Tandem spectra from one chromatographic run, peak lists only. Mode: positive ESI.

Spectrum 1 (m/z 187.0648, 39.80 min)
* 59.931, 614
* 60.944, 37
* 86.939, 87
* 100.957, 999
* 101.969, 63
* 116.954, 68
* 128.149, 71
* 128.961, 106

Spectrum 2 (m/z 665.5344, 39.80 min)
* 665.356, 36
* 665.423, 145
* 665.485, 254
* 665.521, 999
* 665.562, 218

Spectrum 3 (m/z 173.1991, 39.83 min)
* 55.059, 447
* 61.002, 188
* 69.047, 426
* 70.055, 101
* 70.059, 227
* 71.063, 560
* 72.086, 154
* 76.023, 999
* 84.986, 56
* 88.010, 57
* 100.115, 362
* 103.036, 643
* 128.145, 137
* 129.038, 206
* 142.048, 216
* 158.069, 455
* 171.072, 631

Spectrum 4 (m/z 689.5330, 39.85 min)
* 138.910, 224
* 254.839, 228
* 284.051, 80
* 689.538, 999

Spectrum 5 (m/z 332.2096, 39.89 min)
* 58.064, 94
* 58.072, 282
* 91.058, 999
* 240.261, 287
* 240.276, 191
* 332.214, 673

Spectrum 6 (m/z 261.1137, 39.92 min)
* 86.098, 999

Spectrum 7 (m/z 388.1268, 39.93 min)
* 73.050, 290
* 129.050, 30
* 147.062, 24
* 178.965, 40
* 222.935, 90
* 248.981, 116
* 248.996, 69
* 250.966, 492
* 265.017, 22
* 267.000, 970
* 281.050, 168
* 284.999, 51
* 355.072, 999
* 371.100, 168

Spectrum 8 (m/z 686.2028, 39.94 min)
* 73.048, 45
* 147.064, 101
* 207.039, 90
* 221.074, 41
* 221.088, 103
* 223.082, 114
* 266.999, 165
* 326.974, 50
* 341.011, 147
* 342.017, 103
* 342.036, 103
* 343.009, 258
* 355.075, 72
* 357.048, 39
* 357.067, 39
* 400.986, 42
* 402.961, 70
* 402.978, 84
* 429.092, 216
* 430.094, 151
* 431.086, 389
* 686.198, 999

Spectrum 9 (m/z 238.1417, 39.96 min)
* 65.041, 185
* 78.037, 404
* 87.046, 427
* 119.066, 999
* 221.076, 681

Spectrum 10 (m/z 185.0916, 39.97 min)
* 57.938, 719
* 58.945, 277
* 74.941, 28
* 84.945, 145
* 98.963, 999
* 99.963, 22
* 99.972, 167
* 114.954, 157
* 114.969, 35
* 115.966, 93
* 116.971, 47
* 126.964, 134
* 130.947, 50
* 143.963, 26
* 167.067, 42

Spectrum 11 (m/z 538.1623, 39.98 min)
* 73.049, 127
* 147.063, 202
* 148.064, 87
* 223.064, 125
* 250.977, 94
* 265.020, 126
* 266.003, 78
* 267.031, 78
* 281.050, 648
* 282.048, 270
* 282.060, 80
* 283.050, 999
* 301.060, 124
* 326.962, 86
* 328.961, 476
* 343.022, 144
* 415.006, 73
* 417.037, 390
* 505.094, 121
* 505.116, 255
* 505.135, 80
* 521.125, 286

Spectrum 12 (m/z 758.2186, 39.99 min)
* 73.048, 40
* 147.065, 77
* 147.069, 38
* 207.028, 30
* 221.080, 157
* 267.004, 17
* 281.044, 194
* 281.060, 150
* 281.078, 35
* 295.108, 18
* 326.963, 305
* 341.012, 456
* 355.057, 79
* 355.077, 60
* 415.034, 139
* 429.084, 229
* 429.110, 87
* 503.096, 449
* 503.122, 118
* 758.223, 999

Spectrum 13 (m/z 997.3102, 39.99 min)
* 222.083, 144
* 223.071, 58
* 265.008, 42
* 266.996, 190
* 268.006, 275
* 282.048, 271
* 340.994, 48
* 341.023, 155
* 342.017, 95
* 355.068, 569
* 356.064, 317
* 356.084, 73
* 371.100, 459
* 372.092, 75
* 372.110, 224
* 429.110, 160
* 430.098, 134
* 445.116, 545
* 446.103, 245
* 446.129, 55
* 997.297, 999

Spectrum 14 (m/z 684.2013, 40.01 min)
* 73.048, 54
* 147.070, 97
* 207.032, 135
* 221.086, 268
* 267.001, 161
* 281.054, 217
* 295.081, 22
* 295.106, 47
* 324.985, 185
* 339.033, 23
* 341.014, 863
* 355.071, 417
* 400.981, 114
* 415.045, 77
* 429.090, 697
* 489.062, 28
* 651.136, 21
* 684.201, 999

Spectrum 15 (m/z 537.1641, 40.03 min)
* 73.045, 90
* 147.064, 161
* 148.069, 104
* 149.046, 99
* 207.030, 69
* 208.032, 165
* 221.085, 99
* 222.077, 135
* 266.027, 194
* 267.004, 93
* 281.051, 999
* 282.051, 627
* 326.968, 370
* 327.962, 241
* 342.016, 159
* 364.801, 73
* 408.798, 77
* 416.023, 223
* 416.038, 68
* 454.789, 132
* 504.103, 128
* 520.136, 228

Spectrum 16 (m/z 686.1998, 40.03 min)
* 73.051, 79
* 147.076, 79
* 207.032, 124
* 208.032, 70
* 221.076, 96
* 223.089, 65
* 267.006, 79
* 268.992, 80
* 283.045, 155
* 324.997, 244
* 341.021, 409
* 342.010, 220
* 342.027, 160
* 343.015, 340
* 356.057, 61
* 357.078, 225
* 402.982, 65
* 429.084, 536
* 430.094, 426
* 431.064, 191
* 431.090, 481
* 686.205, 999

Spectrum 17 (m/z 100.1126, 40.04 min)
* 55.056, 294
* 56.052, 117
* 57.059, 240
* 57.937, 999
* 58.068, 36
* 59.934, 270
* 70.065, 149
* 72.079, 22
* 72.086, 29
* 74.935, 55
* 77.040, 30
* 79.053, 23
* 83.938, 50
* 85.931, 79
* 86.938, 32
* 97.951, 42
* 100.109, 76

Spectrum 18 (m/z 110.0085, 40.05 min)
* 53.006, 145
* 57.937, 114
* 59.930, 289
* 63.021, 118
* 65.040, 999
* 66.040, 81
* 67.042, 163
* 68.981, 410
* 80.055, 45
* 92.047, 72
* 108.064, 362

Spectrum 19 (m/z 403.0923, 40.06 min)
* 112.916, 206
* 140.921, 547
* 214.911, 284
* 295.094, 167
* 313.093, 686
* 367.072, 279
* 385.085, 999

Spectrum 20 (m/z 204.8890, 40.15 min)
* 55.060, 95
* 55.938, 96
* 56.968, 291
* 57.937, 33
* 76.931, 56
* 84.961, 999
* 87.046, 380
* 107.085, 89
* 130.881, 367
* 130.890, 658
* 145.021, 206
* 149.016, 105
* 149.028, 235
* 160.074, 54
* 188.105, 235

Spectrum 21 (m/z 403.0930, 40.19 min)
* 92.051, 43
* 214.916, 44
* 239.078, 31
* 250.055, 32
* 268.076, 58
* 294.029, 13
* 295.095, 143
* 296.072, 82
* 313.101, 205
* 341.083, 19
* 367.072, 77
* 367.097, 10
* 385.082, 385
* 403.091, 999

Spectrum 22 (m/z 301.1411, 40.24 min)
* 71.957, 136
* 84.962, 309
* 88.907, 101
* 90.900, 51
* 92.900, 39
* 131.936, 185
* 301.145, 999

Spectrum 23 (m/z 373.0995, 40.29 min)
* 73.048, 421
* 74.049, 44
* 84.966, 125
* 180.959, 69
* 209.001, 49
* 220.826, 51
* 224.931, 77
* 250.969, 27
* 250.998, 27
* 252.964, 677
* 254.945, 54
* 257.916, 27
* 266.997, 639
* 267.989, 125
* 268.007, 125
* 268.997, 999
* 281.053, 29
* 282.046, 57
* 283.046, 286
* 325.010, 61
* 357.045, 96
* 357.071, 786

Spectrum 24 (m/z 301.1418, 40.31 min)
* 55.941, 66
* 84.955, 307
* 127.010, 250
* 143.861, 107
* 145.024, 54
* 172.852, 58
* 301.138, 999

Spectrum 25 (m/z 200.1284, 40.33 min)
* 55.056, 29
* 55.938, 855
* 56.948, 196
* 56.965, 102
* 70.961, 147
* 71.930, 310
* 72.939, 999
* 76.930, 68
* 80.053, 52
* 84.081, 195
* 84.959, 53
* 89.938, 110
* 98.063, 115
* 98.100, 77
* 100.952, 78
* 112.954, 254
* 113.965, 62
* 117.938, 366
* 126.097, 130
* 128.950, 274
* 158.962, 49
* 182.118, 52

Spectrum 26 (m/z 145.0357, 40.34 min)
* 55.021, 114
* 55.059, 114
* 55.935, 158
* 56.943, 58
* 56.968, 217
* 57.935, 29
* 60.989, 344
* 62.931, 924
* 62.984, 999
* 70.068, 96
* 71.954, 146
* 72.941, 262
* 84.961, 318
* 85.942, 107
* 90.991, 73
* 99.044, 153
* 100.114, 57
* 103.955, 351
* 103.962, 78
* 104.008, 643
* 110.980, 161

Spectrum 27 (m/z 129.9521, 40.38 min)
* 50.020, 176
* 51.024, 162
* 55.937, 555
* 56.052, 380
* 56.938, 154
* 56.966, 51
* 59.931, 105
* 60.989, 468
* 69.937, 38
* 71.932, 403
* 72.930, 77
* 72.938, 58
* 72.944, 97
* 75.946, 99
* 77.040, 999
* 84.046, 869
* 84.082, 166
* 88.906, 235
* 88.932, 64
* 88.957, 118
* 88.982, 160
* 103.058, 436

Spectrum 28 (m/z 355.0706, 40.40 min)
* 73.047, 514
* 84.961, 202
* 152.064, 68
* 165.070, 705
* 166.072, 212
* 184.852, 298
* 200.859, 78
* 204.831, 118
* 206.998, 79
* 229.037, 249
* 250.968, 999
* 254.862, 175
* 266.981, 269
* 266.999, 269
* 355.072, 517

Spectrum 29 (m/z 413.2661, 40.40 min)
* 189.024, 226
* 301.119, 47
* 413.266, 999

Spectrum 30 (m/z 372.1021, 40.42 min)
* 73.049, 281
* 74.050, 150
* 133.009, 67
* 179.970, 62
* 205.020, 66
* 207.995, 84
* 248.984, 110
* 249.993, 310
* 250.965, 540
* 251.949, 74
* 251.970, 459
* 253.948, 74
* 266.031, 95
* 267.002, 708
* 268.002, 999
* 281.035, 146
* 281.049, 58
* 281.064, 58
* 282.055, 292
* 355.111, 197
* 356.069, 403
* 356.086, 55

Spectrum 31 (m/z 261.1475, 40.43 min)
* 55.940, 169
* 56.967, 170
* 70.067, 27
* 71.935, 55
* 72.940, 82
* 84.963, 518
* 90.903, 61
* 100.931, 97
* 105.031, 99
* 117.940, 105
* 127.889, 999
* 128.894, 329
* 140.960, 76
* 143.886, 154
* 144.894, 232
* 157.898, 162
* 159.944, 122
* 160.995, 122
* 186.879, 132
* 201.883, 455
* 201.892, 206

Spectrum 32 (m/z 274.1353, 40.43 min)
* 77.040, 100
* 84.960, 128
* 148.972, 123
* 158.888, 95
* 169.965, 33
* 171.029, 66
* 173.060, 33
* 201.047, 999
* 206.830, 145

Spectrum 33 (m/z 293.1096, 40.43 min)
* 53.942, 63
* 71.932, 18
* 84.961, 199
* 91.056, 330
* 143.863, 52
* 149.028, 185
* 210.910, 251
* 293.106, 999

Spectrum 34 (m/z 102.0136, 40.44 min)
* 58.068, 817
* 59.933, 86
* 60.987, 999
* 61.930, 87
* 72.081, 47
* 72.931, 24
* 72.939, 118
* 74.099, 274

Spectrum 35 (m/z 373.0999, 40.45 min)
* 73.048, 390
* 75.044, 43
* 84.956, 34
* 140.916, 59
* 178.964, 66
* 207.996, 54
* 214.923, 27
* 224.931, 112
* 250.971, 452
* 250.990, 59
* 252.966, 424
* 266.992, 122
* 267.014, 314
* 267.993, 81
* 268.998, 999
* 283.051, 125
* 283.067, 63
* 357.044, 23
* 357.067, 469

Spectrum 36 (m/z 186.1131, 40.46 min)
* 55.938, 236
* 56.946, 999
* 56.953, 283
* 57.076, 57
* 57.940, 228
* 70.958, 95
* 71.932, 95
* 71.952, 95
* 72.938, 433
* 84.962, 962
* 97.970, 482
* 98.957, 112
* 100.933, 301
* 100.965, 113

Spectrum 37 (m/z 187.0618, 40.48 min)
* 55.938, 999
* 56.945, 759
* 59.935, 76
* 60.941, 82
* 71.932, 242
* 72.939, 878
* 86.945, 84
* 89.943, 86
* 96.955, 59
* 96.966, 74
* 97.968, 230
* 100.934, 579
* 100.959, 166
* 102.953, 175
* 105.935, 155
* 116.951, 33
* 117.937, 49
* 128.944, 111
* 128.953, 102
* 144.916, 36
* 145.927, 91
* 145.937, 100

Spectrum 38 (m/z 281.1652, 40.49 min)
* 56.969, 47
* 72.935, 107
* 84.962, 665
* 127.891, 71
* 143.866, 226
* 149.027, 383
* 149.900, 154
* 150.031, 423
* 151.032, 999
* 172.863, 124
* 180.964, 169
* 190.995, 390
* 193.865, 262
* 198.859, 177
* 201.888, 357
* 203.005, 134
* 207.024, 361
* 219.902, 372
* 239.868, 389
* 239.895, 97
* 248.999, 396

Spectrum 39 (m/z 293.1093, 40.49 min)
* 65.040, 302
* 84.961, 517
* 91.055, 999
* 98.972, 260
* 140.987, 89
* 149.024, 822
* 201.043, 318

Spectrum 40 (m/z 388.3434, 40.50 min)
* 57.070, 27
* 73.049, 333
* 111.044, 93
* 111.056, 25
* 129.057, 53
* 133.018, 41
* 147.062, 43
* 222.934, 105
* 248.976, 28
* 248.991, 128
* 250.968, 481
* 251.001, 56
* 265.024, 172
* 266.997, 999
* 268.967, 96
* 281.054, 108
* 347.727, 87
* 355.062, 965
* 371.089, 113
* 371.107, 169

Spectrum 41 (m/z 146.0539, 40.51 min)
* 55.937, 999
* 56.942, 387
* 57.937, 161
* 59.934, 137
* 62.981, 28
* 72.939, 813
* 84.044, 32
* 84.961, 228
* 89.940, 67
* 100.932, 106
* 100.951, 71

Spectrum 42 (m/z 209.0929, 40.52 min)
* 53.939, 80
* 55.938, 41
* 72.940, 247
* 132.903, 999
* 149.909, 597
* 150.915, 177
* 160.910, 92
* 163.081, 46
* 163.093, 92
* 167.924, 351
* 167.980, 140
* 177.916, 409

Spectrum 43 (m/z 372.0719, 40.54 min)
* 73.049, 243
* 74.051, 79
* 129.056, 44
* 150.050, 75
* 178.964, 44
* 179.965, 85
* 208.036, 53
* 223.933, 90
* 248.983, 77
* 249.993, 164
* 250.966, 232
* 251.965, 453
* 265.019, 51
* 266.019, 66
* 267.000, 385
* 268.000, 999
* 269.976, 45
* 281.050, 81
* 282.052, 187
* 285.006, 47
* 327.074, 41
* 356.069, 571

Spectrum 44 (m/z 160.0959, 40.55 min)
* 55.938, 810
* 56.063, 20
* 56.944, 897
* 56.968, 31
* 57.943, 79
* 60.990, 21
* 68.930, 30
* 71.930, 134
* 72.084, 38
* 72.939, 999
* 73.940, 431
* 74.932, 63
* 76.927, 32
* 89.938, 90
* 90.941, 35
* 97.929, 27
* 97.972, 148
* 100.936, 164
* 113.966, 43
* 117.930, 69
* 118.942, 49
* 160.098, 34

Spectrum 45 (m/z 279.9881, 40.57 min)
* 55.934, 21
* 57.074, 59
* 65.040, 23
* 72.940, 21
* 77.036, 22
* 84.960, 30
* 93.033, 40
* 121.029, 86
* 122.032, 118
* 126.952, 37
* 127.883, 125
* 149.023, 999
* 150.025, 950
* 171.861, 32
* 172.036, 43
* 174.061, 32
* 201.035, 35
* 201.051, 35
* 202.053, 185
* 202.068, 23
* 203.848, 58

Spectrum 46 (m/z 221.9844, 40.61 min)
* 55.935, 70
* 56.966, 141
* 70.957, 118
* 80.054, 209
* 84.962, 172
* 87.047, 999
* 105.031, 48
* 118.920, 153
* 130.898, 107
* 138.056, 219
* 162.908, 298
* 178.138, 187
* 180.965, 377

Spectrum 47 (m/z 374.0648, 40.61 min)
* 56.967, 51
* 73.053, 318
* 115.039, 290
* 140.907, 80
* 156.888, 169
* 156.994, 169
* 170.863, 177
* 209.998, 391
* 253.964, 538
* 267.009, 883
* 267.994, 663
* 269.013, 222
* 269.997, 999
* 284.040, 228
* 358.066, 959

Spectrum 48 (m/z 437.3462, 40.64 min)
* 65.040, 31
* 85.104, 35
* 149.021, 999
* 150.026, 291
* 250.061, 120
* 396.266, 189

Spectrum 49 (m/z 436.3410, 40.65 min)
* 57.074, 49
* 121.024, 48
* 149.024, 999
* 167.036, 296
* 377.106, 127

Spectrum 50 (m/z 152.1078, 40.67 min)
* 53.042, 220
* 55.937, 302
* 56.966, 343
* 63.940, 121
* 69.935, 211
* 72.945, 172
* 74.937, 175
* 77.043, 266
* 80.055, 474
* 81.034, 999
* 82.937, 230
* 84.961, 535
* 90.902, 96
* 92.896, 267
* 94.027, 98
* 105.062, 155
* 108.044, 210
* 109.060, 421
* 110.959, 213
* 128.928, 172
* 133.056, 116
* 152.105, 124

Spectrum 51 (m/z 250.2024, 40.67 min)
* 55.938, 241
* 72.940, 177
* 84.961, 404
* 100.926, 394
* 118.916, 804
* 128.947, 209
* 132.903, 691
* 134.912, 482
* 144.912, 999
* 149.912, 621
* 160.904, 439
* 162.904, 588
* 167.908, 179
* 177.914, 246
* 188.903, 824
* 188.913, 570
* 190.906, 382
* 190.929, 255
* 190.940, 541
* 208.906, 666
* 208.918, 933
* 208.942, 467

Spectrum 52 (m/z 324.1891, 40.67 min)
* 57.076, 25
* 72.936, 58
* 82.043, 46
* 82.991, 184
* 84.961, 101
* 98.987, 34
* 121.027, 185
* 149.024, 999
* 172.854, 22
* 180.955, 23
* 201.049, 403
* 201.854, 24
* 202.826, 24
* 216.880, 50
* 218.865, 75
* 220.930, 75
* 241.854, 26
* 279.089, 551
* 279.108, 98
* 324.192, 30

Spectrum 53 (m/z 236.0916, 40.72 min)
* 55.937, 40
* 56.949, 200
* 56.967, 120
* 71.929, 179
* 72.942, 293
* 74.928, 275
* 84.959, 999
* 112.970, 112
* 114.945, 170
* 119.053, 231
* 132.901, 122
* 135.042, 184
* 144.868, 64
* 171.850, 277
* 194.927, 517

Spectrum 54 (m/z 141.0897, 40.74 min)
* 51.944, 83
* 54.942, 140
* 55.058, 155
* 55.939, 270
* 55.949, 149
* 56.946, 174
* 56.967, 118
* 57.943, 24
* 58.946, 40
* 58.960, 44
* 59.931, 28
* 67.053, 60
* 67.936, 999
* 71.955, 27
* 72.938, 496
* 80.945, 38
* 81.070, 85
* 83.929, 129
* 98.962, 88
* 99.936, 21
* 110.956, 22
* 122.951, 23

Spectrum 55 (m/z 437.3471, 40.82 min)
* 121.028, 33
* 149.024, 999
* 150.025, 625
* 167.035, 68
* 168.038, 29
* 182.917, 41
* 337.160, 55
* 355.206, 113

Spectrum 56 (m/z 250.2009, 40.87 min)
* 55.937, 398
* 72.941, 380
* 84.959, 363
* 98.910, 193
* 100.925, 405
* 118.918, 700
* 132.904, 852
* 134.911, 506
* 144.916, 742
* 149.904, 850
* 160.902, 147
* 160.914, 229
* 162.907, 948
* 167.920, 201
* 176.928, 172
* 177.910, 999
* 188.906, 976
* 190.928, 196
* 190.938, 268
* 204.890, 148
* 206.924, 167
* 208.910, 821

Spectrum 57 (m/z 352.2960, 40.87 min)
* 57.072, 50
* 71.088, 196
* 74.099, 215
* 82.990, 273
* 84.963, 288
* 112.988, 106
* 130.072, 114
* 135.877, 116
* 149.025, 203
* 167.847, 86
* 172.859, 219
* 218.867, 148
* 241.026, 103
* 254.151, 212
* 261.921, 54
* 262.931, 162
* 264.827, 244
* 282.144, 168
* 282.162, 999
* 315.829, 177

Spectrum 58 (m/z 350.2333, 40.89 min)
* 72.083, 999
* 72.936, 141
* 84.959, 240
* 91.057, 203
* 92.057, 284
* 98.972, 141
* 131.909, 245
* 132.916, 191
* 143.852, 170
* 149.026, 144
* 156.890, 237
* 170.972, 247
* 183.853, 240
* 188.908, 228
* 201.047, 335
* 202.899, 337
* 204.838, 508
* 205.830, 339
* 246.884, 297
* 260.888, 153
* 279.096, 534
* 309.175, 125

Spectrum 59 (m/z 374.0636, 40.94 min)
* 73.048, 311
* 74.051, 157
* 84.961, 74
* 87.046, 95
* 98.984, 293
* 115.039, 109
* 149.040, 71
* 156.886, 164
* 174.990, 116
* 196.955, 92
* 207.990, 84
* 224.932, 93
* 251.976, 393
* 252.969, 336
* 253.964, 423
* 267.009, 107
* 268.004, 429
* 268.993, 448
* 269.997, 999
* 283.054, 141
* 284.051, 141
* 358.064, 779

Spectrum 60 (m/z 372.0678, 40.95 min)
* 73.048, 363
* 74.052, 102
* 98.985, 94
* 133.015, 81
* 178.963, 70
* 179.967, 100
* 206.013, 69
* 207.043, 63
* 207.998, 69
* 223.937, 121
* 248.990, 117
* 249.986, 218
* 250.966, 277
* 251.969, 479
* 266.022, 139
* 266.997, 482
* 268.001, 999
* 281.051, 103
* 282.046, 165
* 327.080, 75
* 355.101, 66
* 356.071, 491

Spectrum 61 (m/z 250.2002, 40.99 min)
* 55.938, 215
* 56.967, 130
* 72.937, 131
* 84.962, 206
* 92.056, 110
* 98.911, 152
* 100.927, 199
* 118.915, 299
* 132.905, 875
* 134.915, 200
* 144.918, 369
* 149.905, 913
* 160.903, 113
* 162.907, 431
* 167.916, 397
* 172.936, 168
* 177.911, 196
* 188.907, 999
* 190.936, 388
* 208.912, 571
* 216.911, 207
* 232.147, 214

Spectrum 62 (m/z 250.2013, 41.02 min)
* 55.939, 115
* 71.933, 151
* 72.938, 172
* 84.960, 208
* 118.917, 440
* 131.921, 109
* 132.901, 492
* 134.908, 124
* 134.915, 138
* 136.920, 167
* 144.917, 657
* 149.908, 585
* 162.905, 454
* 164.920, 122
* 167.915, 354
* 172.929, 187
* 177.914, 190
* 188.906, 999
* 190.940, 311
* 208.913, 604
* 208.958, 206
* 208.994, 103

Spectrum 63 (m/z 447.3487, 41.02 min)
* 71.086, 45
* 73.047, 91
* 147.065, 259
* 149.015, 391
* 149.027, 391
* 191.000, 221
* 207.024, 999
* 209.040, 154
* 324.978, 770
* 326.990, 724
* 341.020, 197
* 342.017, 296
* 343.004, 890
* 429.101, 111

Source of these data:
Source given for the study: vinegar
Mass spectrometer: Agilent 5977B,  TripleTOF5600
This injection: material: commercial vinegar
Study: Comprehensive Metabolomic Comparison of Five Cereal Vinegars Using Non-Targeted and Chemical Isotope Labeling LC-MS Analysis
